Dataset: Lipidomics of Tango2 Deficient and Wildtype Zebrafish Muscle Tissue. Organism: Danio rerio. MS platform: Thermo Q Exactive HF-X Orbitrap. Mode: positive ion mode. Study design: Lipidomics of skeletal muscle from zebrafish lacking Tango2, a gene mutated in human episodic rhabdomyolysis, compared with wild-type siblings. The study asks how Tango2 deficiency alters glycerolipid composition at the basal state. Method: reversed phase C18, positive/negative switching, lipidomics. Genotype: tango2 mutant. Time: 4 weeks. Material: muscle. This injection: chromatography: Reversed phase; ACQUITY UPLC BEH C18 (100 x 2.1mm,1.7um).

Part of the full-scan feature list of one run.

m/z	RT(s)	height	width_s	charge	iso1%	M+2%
365.1062	1027	1.4e6	156	-	-	-
1195.1268	1028	1.4e6	9	1	98	57
1002.9449	1033	2.7e6	17	1	70	35
976.9291	1037	6.6e6	12	1	74	28
1028.9624	1037	1.2e6	16	1	76	-
981.8857	1037	1.0e6	15	1	79	-
1152.2368	1039	1.7e6	10	1	96	38
955.8679	1039	1.1e6	15	1	74	-
950.9135	1040	6.7e6	16	1	71	24
1093.0139	1043	1.8e6	9	1	74	30
819.7468	1043	1.1e6	9	1	77	30
1016.9600	1049	1.7e6	13	1	64	31
990.9440	1052	1.2e6	19	1	74	29
877.7276	1058	1.4e6	6	1	59	-
903.7417	1058	1.2e6	9	1	61	-
905.7564	1058	1.1e6	6	1	59	-
723.6029	1063	1.6e6	31	-	-	-
637.3066	1065	1.8e6	7	-	-	-
758.5703	1087	1.2e7	23	-	-	-
806.5706	1087	1.1e7	23	1	54	-
734.5703	1087	1.0e7	22	-	-	-
782.5699	1087	8.3e6	23	1	49	-
786.6013	1087	7.8e6	23	-	-	-
780.5547	1087	5.0e6	23	1	51	-
762.5953	1087	4.8e6	22	-	-	-
832.5860	1087	3.8e6	23	1	55	-
732.5544	1087	3.4e6	23	1	49	-
809.5891	1087	2.9e6	23	-	-	-
746.5703	1087	2.3e6	22	1	45	-
830.5704	1087	2.1e6	23	1	50	-
836.6149	1087	1.9e6	22	-	-	-
772.5858	1087	1.9e6	22	1	51	-
748.5851	1087	1.8e6	22	-	-	-
720.5547	1087	1.5e6	22	1	42	-
792.5539	1087	1.5e6	25	-	-	-
804.5546	1087	1.4e6	23	1	50	-
770.5700	1087	1.0e6	20	1	51	-
703.5758	1087	1.0e6	19	1	45	-
774.6014	1088	3.7e6	23	1	52	14
706.5395	1088	1.2e6	20	1	44	-
754.5392	1088	1.0e6	23	1	55	-
753.6143	1090	2.1e6	23	-	-	-
820.5857	1090	1.5e6	23	1	55	-
761.5894	1091	1.4e7	22	-	-	-
784.5857	1091	7.2e6	23	1	45	-
808.5846	1091	6.1e6	23	-	-	-
834.6015	1091	5.8e6	23	-	-	-
735.5738	1091	4.4e6	22	1	24	-
756.5546	1091	4.3e6	25	1	46	-
763.6016	1091	1.3e6	22	-	-	-
788.6168	1097	8.0e6	22	1	51	-
759.5738	1097	5.4e6	23	-	-	-
787.6052	1097	3.8e6	22	-	-	-
835.6052	1097	3.1e6	23	-	-	-
810.6002	1097	2.4e6	22	1	50	-
637.3061	1103	1.4e6	25	1	39	-
760.5854	1145	4.2e6	6	1	48	-
806.5702	1145	2.5e6	6	1	50	-
758.5697	1145	2.1e6	6	1	38	-
782.5699	1145	1.5e6	6	-	-	-
734.5699	1145	1.3e6	6	-	-	-
784.5851	1145	1.3e6	6	-	-	-
808.5835	1145	1.0e6	6	-	-	-
760.5853	1160	1.8e6	6	1	40	-
806.5699	1160	1.1e6	6	-	-	-
